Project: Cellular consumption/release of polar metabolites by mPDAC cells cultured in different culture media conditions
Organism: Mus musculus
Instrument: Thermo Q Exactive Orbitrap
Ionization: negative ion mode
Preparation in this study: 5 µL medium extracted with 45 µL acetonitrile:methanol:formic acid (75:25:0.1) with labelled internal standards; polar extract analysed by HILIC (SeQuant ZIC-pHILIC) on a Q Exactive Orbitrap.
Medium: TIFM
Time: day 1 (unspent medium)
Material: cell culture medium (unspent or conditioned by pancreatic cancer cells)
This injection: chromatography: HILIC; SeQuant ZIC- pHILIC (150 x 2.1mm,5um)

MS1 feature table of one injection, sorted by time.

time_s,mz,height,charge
718,423.939,2.5e4,-
718,440.977,2.4e4,-
718,229.954,2.2e4,-
720,436.932,1.3e5,-
720,234.961,3.6e4,-
720,184.997,3.6e4,-
720,281.007,3.3e4,-
720,469.048,2.7e4,-
720,707.100,2.1e4,-
720,81.047,1.9e4,-
721,510.969,2.1e5,1
721,365.944,9.1e4,-
721,492.958,4.9e4,-
721,184.981,3.8e4,-
721,203.058,3.5e4,-
721,263.964,3.1e4,-
721,111.010,2.1e4,-
722,522.896,3.6e4,-
722,116.036,2.7e4,-
722,171.068,2.1e4,-
722,307.119,2.1e4,-
722,114.021,2.0e4,-
723,76.971,1.6e5,-
723,588.947,4.0e4,-
723,91.041,2.7e4,-
723,434.988,2.3e4,-
723,116.961,2.0e4,-
725,275.091,4.9e4,-
725,423.981,3.6e4,-
725,514.909,3.3e4,-
725,415.981,2.8e4,-
725,437.932,2.6e4,-
725,512.966,2.5e4,-
726,350.912,5.5e4,-
726,112.041,2.2e4,-
727,170.998,1.9e5,-
727,78.919,4.5e4,-
727,428.890,4.1e4,-
727,125.025,4.1e4,-
727,277.966,3.7e4,-
727,325.187,2.8e4,-
727,120.013,2.6e4,-
727,499.153,2.6e4,-
727,667.957,2.0e4,-
728,96.978,1.8e5,-
728,221.033,1.6e5,-
728,135.946,1.3e5,-
728,276.105,1.2e5,-
728,80.917,4.8e4,-
728,184.063,3.2e4,-
728,238.130,3.1e4,-
728,334.994,2.7e4,-
728,119.000,2.7e4,-
728,440.136,2.7e4,-
728,159.560,2.3e4,-
728,147.050,2.1e4,-
728,196.931,2.0e4,-
729,252.886,1.8e5,-
729,270.928,9.3e4,-
729,350.097,7.2e4,-
729,276.934,6.3e4,-
729,137.942,5.8e4,-
729,149.010,4.5e4,-
729,311.171,3.8e4,-
729,122.010,2.7e4,-
729,302.003,2.6e4,-
729,236.931,2.5e4,-
729,265.150,2.1e4,-
729,638.015,2.1e4,-
731,336.901,7.7e4,1
731,332.862,4.2e4,-
731,224.918,3.6e4,-
731,164.985,3.2e4,-
731,94.990,2.6e4,-
731,485.138,2.5e4,-
731,157.052,2.5e4,-
731,272.934,2.2e4,-
731,137.988,2.0e4,-
731,141.021,1.9e4,-
732,174.963,3.7e4,-
732,474.846,3.0e4,-
732,350.864,2.7e4,-
732,314.891,2.5e4,-
732,90.019,2.0e4,-
732,305.998,2.0e4,-
733,313.934,3.8e4,-
733,474.178,3.6e4,-
733,140.920,3.6e4,-
733,297.975,3.4e4,-
733,127.012,3.3e4,-
733,273.885,3.0e4,-
733,196.905,2.5e4,-
733,113.050,2.4e4,-
733,220.025,2.1e4,-
733,189.079,2.1e4,-
733,260.894,2.0e4,-
734,208.936,2.3e5,-
734,76.971,1.8e5,-
734,272.885,1.2e5,-
734,210.933,8.8e4,-
734,298.120,8.2e4,-
734,233.926,5.2e4,-
734,286.914,5.0e4,-
734,158.945,4.8e4,-
734,231.943,3.0e4,-
734,209.936,2.6e4,-
734,288.911,2.4e4,-
734,155.948,2.3e4,-
734,274.882,2.1e4,-
734,320.014,1.9e4,-
735,173.959,2.5e5,-
735,174.956,1.7e5,-
735,411.093,9.1e4,1
735,292.894,7.3e4,-
735,414.879,4.8e4,-
735,330.864,4.3e4,-
735,188.094,3.6e4,-
735,484.883,3.3e4,-
735,335.905,2.5e4,-
735,253.079,2.4e4,-
735,553.733,2.3e4,-
737,154.949,1.8e5,-
737,423.956,2.9e4,-
737,255.884,2.5e4,-
737,154.063,2.4e4,-
737,227.131,2.3e4,-
737,87.046,2.3e4,-
737,288.086,1.9e4,-
737,753.673,1.9e4,-
738,254.884,1.7e5,-
738,94.973,3.2e4,-
738,192.913,2.7e4,-
739,212.061,1.7e5,-
739,205.037,6.5e4,-
739,94.994,5.6e4,-
739,156.945,2.0e4,-
740,400.911,1.9e5,-
740,496.899,9.9e4,1
740,199.971,9.0e4,-
740,147.041,5.2e4,-
740,184.970,2.9e4,-
740,405.110,2.7e4,-
740,668.018,2.4e4,-
740,523.378,2.0e4,-
741,166.967,3.4e4,-
743,367.453,3.5e4,-
743,382.899,2.4e4,-
744,226.944,2.6e5,-
744,323.932,1.2e5,1
744,148.966,1.2e5,-
744,156.938,1.1e5,-
744,334.960,8.3e4,-
744,240.075,7.1e4,-
744,138.981,4.1e4,-
744,159.496,3.8e4,-
744,401.910,3.6e4,-
745,315.105,1.8e5,-
745,245.954,9.4e4,-
745,324.929,6.1e4,-
745,655.116,5.7e4,-
745,169.987,4.6e4,-
745,653.200,3.8e4,-
745,637.987,3.0e4,-
745,132.869,2.5e4,-
745,255.094,2.5e4,-
745,521.136,2.4e4,-
746,306.069,6.0e4,-
746,630.215,3.7e4,-
746,478.888,2.9e4,-
746,709.129,2.9e4,-
746,242.963,2.7e4,-
746,633.215,2.6e4,-
746,335.003,1.9e4,-
748,631.219,2.6e5,-
748,633.134,1.5e5,1
748,243.049,4.3e4,-
748,731.110,2.5e4,-
749,353.152,7.5e4,-
749,288.013,2.8e4,-
749,314.603,2.7e4,-
749,212.981,2.0e4,-
750,227.080,2.3e5,-
750,235.956,1.4e5,-
750,116.929,1.0e5,-
750,285.124,5.5e4,-
750,166.959,4.5e4,-
750,137.992,4.0e4,-
750,677.099,3.5e4,-
750,94.972,2.7e4,-
750,81.046,1.9e4,-
751,195.908,7.7e4,-
751,293.178,5.0e4,-
751,189.042,4.1e4,-
751,456.087,2.7e4,-
751,287.956,2.3e4,-
751,127.949,2.0e4,-
752,262.955,1.9e5,-
752,270.105,1.5e5,-
752,264.962,7.7e4,-
752,311.904,5.4e4,-
